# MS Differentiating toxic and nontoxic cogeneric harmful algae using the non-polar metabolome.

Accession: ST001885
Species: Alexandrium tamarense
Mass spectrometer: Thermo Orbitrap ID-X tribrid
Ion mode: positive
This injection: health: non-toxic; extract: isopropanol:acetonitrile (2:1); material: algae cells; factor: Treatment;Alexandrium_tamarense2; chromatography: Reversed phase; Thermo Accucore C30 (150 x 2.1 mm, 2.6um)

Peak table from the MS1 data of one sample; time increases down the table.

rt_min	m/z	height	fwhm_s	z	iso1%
7.39	971.710	1.8e6	3	1	62
7.39	889.769	1.7e6	12	-	-
7.39	846.718	1.6e6	3	-	-
7.39	995.789	8.9e5	2	-	-
7.39	958.843	6.8e5	4	1	81
7.39	1661.365	6.6e5	3	1	162
7.39	913.747	5.9e5	3	-	-
7.40	845.663	3.7e6	3	1	69
7.40	978.754	2.8e6	3	1	58
7.40	1405.122	1.4e6	4	1	75
7.41	868.739	3.5e6	4	1	65
7.41	1687.379	1.0e6	7	1	109
7.41	1611.350	6.4e5	3	-	-
7.41	1718.352	6.3e5	2	1	127
7.41	1450.179	5.8e5	4	-	-
7.42	918.755	5.4e6	4	1	93
7.42	888.765	2.5e6	11	-	-
7.42	545.456	1.1e6	4	-	-
7.42	1768.367	8.5e5	6	1	152
7.42	916.796	7.7e5	6	1	76
7.43	1713.396	3.6e6	3	1	138
7.43	946.786	2.1e6	6	-	-
7.43	956.791	1.9e6	8	1	59
7.43	896.770	1.8e6	6	1	76
7.43	810.734	1.7e6	4	1	41
7.43	1000.830	1.5e6	2	-	-
7.43	1431.137	9.3e5	4	1	129
7.43	931.749	9.3e5	4	1	48
7.43	897.838	8.3e5	3	1	65
7.43	1038.839	8.1e5	7	-	-
7.44	1763.412	5.4e6	4	1	128
7.44	945.694	3.5e6	5	1	59
7.44	776.677	2.7e6	4	1	72
7.44	1737.396	2.6e6	4	1	117
7.44	1787.412	2.5e6	3	1	140
7.44	947.789	2.1e6	3	-	-
7.44	1864.447	1.5e6	3	1	74
7.44	1793.372	8.4e5	3	1	57
7.44	982.807	6.2e5	12	-	-
7.44	595.472	5.9e5	3	-	-
7.45	998.817	4.3e6	5	-	-
7.45	1813.427	3.7e6	4	1	143
7.45	972.801	3.4e6	3	1	60
7.45	173.448	1.5e6	4	-	-
7.45	1762.400	1.1e6	4	-	-
7.45	996.801	1.0e6	4	1	88
7.45	948.765	9.1e5	3	1	54
7.45	1838.431	8.7e5	3	1	159
7.45	932.771	8.5e5	5	-	-
7.45	1818.383	7.0e5	4	1	138
7.45	983.810	6.6e5	6	-	-
7.46	938.781	4.0e6	4	1	78
7.46	969.774	1.8e6	4	-	-
7.46	712.645	1.5e6	5	1	56
7.46	1812.415	1.0e6	3	-	-
7.46	1863.443	6.9e5	4	-	-
7.47	958.786	3.2e6	4	1	71
7.47	892.796	3.2e6	4	1	45
7.47	866.781	2.3e6	3	1	49
7.47	945.761	1.3e6	2	-	-
7.47	951.763	6.4e5	4	-	-
7.48	884.771	5.4e6	4	1	67
7.48	1567.038	4.8e6	6	1	98
7.48	836.713	1.2e6	3	1	50
7.48	810.697	1.2e6	4	1	61
7.48	1106.838	1.1e6	6	-	-
7.48	788.655	1.1e6	4	1	66
7.48	1430.999	9.5e5	3	-	-
7.48	893.663	9.1e5	3	-	-
7.48	808.739	1.4e6	4	1	48
7.49	1068.801	5.3e6	4	1	75
7.49	738.661	5.1e6	4	1	49
7.49	1544.093	2.1e6	4	1	108
7.49	950.802	2.1e6	3	1	75
7.49	819.648	1.7e6	4	1	56
7.49	997.725	1.7e6	3	1	74
7.49	964.796	1.2e6	4	1	69
7.49	834.755	8.2e5	3	-	-
7.49	1409.939	6.1e5	3	-	-
7.50	786.734	5.2e6	4	1	54
7.50	1062.849	5.0e6	3	1	85
7.50	873.838	3.4e6	3	1	60
7.50	898.786	3.2e6	4	1	56
7.50	764.677	2.9e6	4	1	44
7.50	887.854	2.7e6	3	1	48
7.50	1076.864	2.7e6	3	1	89
7.50	1020.880	2.1e6	2	1	52
7.50	940.797	1.7e6	5	1	86
7.50	842.724	1.3e6	3	1	52
7.50	1432.003	1.1e6	3	1	55
7.50	1107.842	9.6e5	7	-	-
7.50	1034.896	9.3e5	2	-	-
7.50	1021.804	7.2e5	4	-	-
7.51	1591.175	9.8e5	5	1	106
7.51	914.781	7.0e5	8	1	81
7.52	937.870	4.2e6	4	1	57
7.52	1418.047	6.0e5	2	-	-
7.52	1720.367	5.8e5	4	1	141
7.53	976.833	4.7e6	4	-	-
7.53	897.694	2.8e6	3	1	67
7.53	920.770	2.1e6	3	1	66
7.53	922.786	1.8e6	3	-	-
7.53	978.839	1.5e6	3	-	-
7.53	1797.403	8.8e5	3	-	-
7.53	966.813	8.2e5	3	-	-
7.53	935.847	7.9e5	6	-	-
7.54	1715.412	2.2e6	8	1	128
7.54	1742.430	1.9e6	3	-	-
7.54	960.859	1.3e6	4	1	86
7.54	1771.387	9.9e5	3	1	95
7.54	970.769	7.1e5	3	-	-
7.55	878.723	4.9e6	5	1	80
7.55	864.765	4.4e6	6	1	71
7.55	1765.428	3.6e6	3	1	141
7.55	1791.443	3.6e6	3	1	112
7.55	1815.444	3.0e6	3	1	111
7.55	1014.839	2.6e6	7	-	-
7.55	1841.459	2.3e6	3	1	138
7.55	1444.061	2.3e6	4	1	92
7.55	968.767	1.1e6	3	-	-
7.55	1822.406	8.4e5	3	-	-
7.55	974.875	8.0e5	3	1	54
7.55	910.750	7.2e5	4	-	-
7.55	571.472	6.5e5	5	-	-
7.56	1424.391	5.0e6	4	1	137
7.56	1470.077	2.7e6	5	1	94
7.56	931.758	1.0e6	6	-	-
7.56	840.765	7.7e5	3	-	-
7.56	937.669	6.8e5	3	-	-
7.57	1739.413	2.5e6	4	1	99
7.57	1044.801	2.5e6	4	1	57
7.57	848.734	2.4e6	4	1	65
7.57	945.775	1.8e6	3	-	-
7.57	1639.380	1.7e6	4	1	136
7.57	934.843	1.1e6	7	-	-
7.57	908.770	6.4e5	6	-	-
7.57	1453.401	6.4e5	4	-	-
7.58	795.647	5.0e6	4	1	58
7.58	818.724	3.8e6	4	1	67
7.58	1689.397	3.6e6	4	1	125
7.58	980.770	2.0e6	4	1	93
7.58	1563.350	1.7e6	3	1	129
7.58	846.755	1.5e6	4	1	55
7.58	1109.857	1.1e6	7	-	-
7.58	900.801	1.0e6	3	-	-
7.58	773.665	1.0e6	3	-	-
7.58	839.753	8.8e5	6	-	-
7.58	495.441	8.0e5	4	-	-
7.58	1538.184	7.4e5	3	1	87
7.58	1694.352	7.3e5	3	1	145
7.58	919.816	6.7e5	7	-	-
7.58	1569.309	6.4e5	3	-	-
7.58	1744.368	6.0e5	6	1	99
7.59	954.754	3.2e6	5	1	75
7.59	1613.366	2.9e6	3	1	140
7.59	898.750	2.4e6	4	1	65
7.59	1588.353	9.5e5	2	1	92
7.59	870.746	9.2e5	3	-	-
7.59	831.719	9.2e5	3	-	-
7.59	1713.397	7.9e5	4	1	118
7.59	1618.321	7.6e5	2	1	114
7.59	882.755	7.0e5	4	1	73
7.59	1669.341	6.9e5	4	1	124
7.59	832.739	6.9e5	3	-	-
7.59	1644.336	6.5e5	3	1	103
7.59	904.739	4.7e6	5	1	69
7.59	868.739	2.9e6	3	-	-
7.59	1663.381	2.6e6	3	1	107
7.59	819.647	1.5e6	3	-	-
7.59	938.781	1.3e6	6	-	-
7.59	545.456	8.3e5	4	-	-
7.59	897.773	7.1e5	4	-	-
7.59	1637.366	6.2e5	2	1	155
7.59	1559.113	6.1e5	3	-	-
7.60	898.786	3.3e6	5	1	72
7.60	802.692	3.3e6	4	1	64
7.60	828.708	3.2e6	8	1	62
7.60	995.789	2.4e6	3	-	-
7.60	752.677	2.0e6	3	1	38
7.60	726.661	1.8e6	3	1	50
7.60	1407.137	1.4e6	4	1	80
7.60	1108.854	1.2e6	7	-	-
7.60	812.734	1.1e6	4	1	46
7.60	796.739	6.6e5	4	-	-
7.61	1433.153	3.5e6	4	1	101
7.61	1459.169	1.6e6	4	1	117
7.61	866.781	1.6e6	4	-	-
7.62	900.744	2.9e6	4	1	74
7.62	870.755	2.3e6	5	-	-
7.62	1520.093	1.3e6	4	1	92
7.63	837.839	1.2e6	4	1	64
7.63	1848.430	6.5e5	3	-	-
7.64	736.718	3.8e6	4	1	69
7.64	1817.459	3.8e6	4	1	130
7.64	1767.443	3.5e6	4	1	141
7.64	920.771	3.4e6	3	1	90
7.64	823.823	2.4e6	5	1	58
7.64	1489.215	2.3e6	4	1	102
7.64	948.801	1.7e6	4	-	-
7.64	1515.231	1.6e6	4	1	76
7.64	1822.415	1.1e6	3	1	177
7.64	1025.836	9.5e5	3	-	-
7.64	933.766	7.7e5	5	-	-
7.64	1772.398	7.3e5	6	1	122
7.64	934.786	7.1e5	4	-	-
7.65	897.694	5.2e6	5	1	75
7.65	1843.475	2.1e6	3	1	132
7.65	1867.475	1.5e6	3	1	155
7.65	1893.490	1.3e6	3	1	166
7.66	1052.864	4.5e6	4	1	83
7.66	973.725	3.3e6	4	1	55
7.66	1021.805	1.7e6	4	-	-
7.66	1020.801	1.6e6	5	-	-
7.66	1455.032	1.1e6	4	1	85
7.66	1870.490	1.1e6	4	-	-
7.66	963.684	8.4e5	2	-	-
7.66	1849.433	7.6e5	3	-	-
7.67	1458.077	2.3e6	3	1	85
7.67	996.801	2.2e6	4	1	73
7.67	1496.093	2.0e6	3	1	97
7.67	772.649	1.9e6	3	1	43
7.67	930.755	1.7e6	4	-	-
7.67	949.805	1.4e6	5	-	-
7.67	934.807	9.5e5	4	1	52
7.67	812.713	9.1e5	3	-	-
7.67	1746.380	6.3e5	7	1	83
7.68	1120.833	2.2e6	3	1	51
7.68	778.692	1.9e6	4	1	61
7.68	910.807	1.1e6	4	1	54
7.68	862.729	8.5e5	3	-	-
7.68	848.771	6.8e5	2	-	-
7.69	1498.410	3.7e6	4	-	-
7.69	845.733	3.5e6	7	1	19
7.69	847.679	3.3e6	4	1	60
7.69	854.724	3.1e6	9	1	62
7.69	1692.416	1.9e6	5	1	128
7.69	1132.854	1.8e6	8	1	86
7.69	871.758	1.6e6	6	1	77
7.69	874.750	1.3e6	4	1	48
7.69	1484.093	1.3e6	4	1	124
7.69	875.854	8.7e5	4	-	-
7.69	846.736	7.9e5	4	-	-
7.69	876.858	7.9e5	2	-	-
7.69	1367.423	7.0e5	2	-	-
7.69	1473.185	6.8e5	4	-	-
7.69	1447.168	6.0e5	3	1	102
7.69	1697.370	5.8e5	6	-	-
7.70	1433.015	5.1e6	3	1	116
7.70	821.663	3.6e6	4	1	67
7.70	1572.124	2.4e6	4	1	115
7.70	890.781	1.7e6	6	-	-
7.70	1038.885	1.6e6	5	1	78
7.70	1672.368	7.9e5	2	-	-
7.70	889.870	7.9e5	3	-	-
7.71	1667.413	3.0e6	4	1	108
7.71	788.750	1.8e6	4	1	50
7.71	1615.382	1.3e6	3	1	131
7.71	1749.402	1.0e6	2	-	-
7.71	752.692	9.2e5	5	-	-
7.71	1460.034	7.0e5	2	-	-
7.71	873.694	4.1e6	3	-	-
7.71	896.770	3.2e6	3	1	58
7.71	950.729	1.1e6	6	-	-
7.71	1546.108	7.9e5	4	1	129
7.71	1722.383	7.8e5	4	-	-
7.72	1717.429	3.9e6	4	1	126
7.72	1743.442	2.8e6	5	1	160
7.72	1775.418	9.5e5	7	-	-
7.72	1824.430	7.8e5	7	-	-
7.72	682.613	7.3e5	3	-	-
7.73	940.797	2.2e6	3	-	-
7.73	798.719	9.7e5	2	-	-
7.73	573.488	9.6e5	6	-	-
7.73	960.802	7.8e5	7	-	-
7.73	948.782	7.5e5	5	-	-
7.74	902.760	4.5e6	6	1	72
7.74	947.779	4.2e6	5	1	40
7.74	1028.864	4.1e6	6	1	71
7.74	1641.397	2.4e6	6	1	110
7.74	804.708	2.2e6	9	1	55
7.74	173.448	2.2e6	7	-	-
7.74	1793.458	1.9e6	9	1	125
7.74	768.699	1.2e6	7	-	-
7.74	959.781	1.1e6	5	1	71
7.75	1945.521	3.0e6	4	1	128
7.75	974.817	2.3e6	6	1	64
7.75	1592.385	1.6e6	3	1	35
7.75	1691.411	1.4e6	3	-	-
7.75	1436.160	1.3e6	4	-	-
7.75	1022.817	1.0e6	4	-	-
7.75	623.504	1.0e6	5	-	-
7.75	768.708	1.0e6	4	-	-
7.75	574.491	9.0e5	4	-	-
7.75	978.848	8.2e5	8	-	-
7.75	984.822	7.0e5	9	-	-
7.75	1972.539	6.9e5	3	-	-
7.75	745.632	6.5e5	3	-	-
7.75	894.812	6.2e5	8	-	-
7.75	1851.248	6.2e5	6	-	-
7.76	1919.506	5.4e6	3	1	140
7.76	810.755	4.4e6	5	1	42
7.76	896.761	2.3e6	4	-	-
7.76	1446.077	1.5e6	6	1	76
7.76	1825.434	1.4e6	6	1	52
7.76	956.770	1.3e6	6	1	87
7.76	1874.446	8.7e5	4	1	136
7.77	1134.869	4.6e6	8	-	-
7.77	1078.880	4.3e6	4	1	86
7.77	824.770	1.9e6	4	1	81
7.77	1024.833	1.6e6	6	1	89
7.77	836.770	1.5e6	7	-	-
7.77	949.726	1.4e6	6	-	-
7.77	1136.876	1.3e6	5	-	-
7.77	1023.820	1.3e6	6	-	-
7.77	672.596	9.0e5	4	-	-
7.77	989.699	8.3e5	3	-	-
7.78	973.725	5.3e6	6	1	83
7.78	880.739	1.9e6	10	1	77
7.78	999.741	1.6e6	7	1	97
7.78	1000.833	9.9e5	4	-	-
7.78	1110.869	9.7e5	10	1	101
7.78	1050.848	6.0e5	4	-	-
7.79	986.817	1.2e6	4	-	-
7.79	698.666	6.5e5	4	-	-
7.79	939.684	6.4e5	2	-	-
7.79	1011.821	6.2e5	3	-	-
7.80	987.821	1.3e6	4	-	-
7.80	821.741	1.0e6	3	-	-
7.80	747.608	7.6e5	4	-	-
7.80	850.750	6.4e5	3	-	-
7.80	851.753	6.1e5	2	-	-
7.81	1135.873	4.1e6	7	-	-
7.81	820.739	2.5e6	3	1	61
7.81	931.758	8.1e5	5	-	-
7.81	1749.403	7.5e5	2	-	-
7.81	851.789	7.0e5	5	-	-
7.81	875.854	7.0e5	3	-	-
7.81	748.611	6.6e5	3	-	-
7.81	1139.825	5.9e5	4	1	63
7.82	767.696	4.6e6	8	-	-
7.82	797.663	3.5e6	4	1	54
7.82	1572.429	2.9e6	3	1	154
7.82	1644.416	1.3e6	4	-	-
7.82	1617.398	9.9e5	5	1	96
7.82	848.770	9.8e5	3	1	56
7.82	875.701	9.6e5	3	-	-
7.82	1601.439	7.7e5	4	1	68
7.82	899.789	6.3e5	3	-	-
7.82	1622.353	6.2e5	2	-	-
7.82	847.679	3.5e6	3	1	63
7.82	1498.109	1.5e6	6	1	121
7.82	837.774	1.0e6	7	-	-
7.83	928.775	5.1e6	3	1	72
7.83	478.389	4.3e6	6	1	36
7.83	1160.885	3.6e6	6	1	80
7.83	492.405	1.5e6	6	1	36
7.83	1046.817	1.3e6	4	1	58
7.83	871.758	1.1e6	3	1	54
7.83	1090.880	8.3e5	3	1	81
7.83	998.854	6.0e5	3	1	69
7.83	536.438	6.0e5	3	-	-
7.83	771.648	5.9e5	4	1	65
7.83	1206.963	5.9e5	5	-	-
7.83	458.420	5.8e5	4	-	-
7.84	946.786	2.8e6	3	-	-
7.84	1022.890	7.1e5	4	-	-
7.85	906.755	3.7e6	5	1	61
7.85	932.770	2.4e6	5	1	65
7.85	866.781	2.2e6	3	1	65
7.85	857.743	1.9e6	5	1	30
7.85	975.741	1.5e6	4	1	59
7.85	909.731	6.2e5	3	1	88
7.85	840.765	5.9e5	7	-	-
7.85	1142.844	5.8e5	4	-	-
7.86	990.848	4.4e6	3	1	73
7.86	1136.885	4.4e6	8	1	78
7.86	1148.864	4.1e6	4	1	88
7.86	1040.864	3.2e6	3	1	83
7.86	892.797	2.7e6	5	1	43
7.86	1004.864	2.5e6	3	-	-
7.86	925.725	2.1e6	3	-	-
7.86	830.724	1.8e6	10	1	52
7.86	974.853	1.5e6	3	1	70
7.86	988.869	9.3e5	4	1	89
7.86	949.805	9.0e5	3	-	-
7.86	1006.871	8.9e5	3	-	-
7.86	880.718	8.3e5	6	1	78
7.86	962.875	7.8e5	3	-	-
7.86	1080.896	6.5e5	4	1	77
7.87	946.777	4.7e6	3	-	-
7.87	1054.880	2.1e6	3	1	72
7.87	1073.836	1.7e6	3	1	28
7.87	1072.833	1.4e6	4	-	-
7.87	1066.880	1.0e6	3	1	66
7.87	999.811	7.0e5	2	-	-
7.88	849.694	4.1e6	6	1	62
7.88	876.765	2.2e6	5	1	58
7.88	1822.494	8.7e5	7	-	-
7.88	1652.390	6.3e5	3	-	-
7.89	901.716	1.3e6	6	-	-
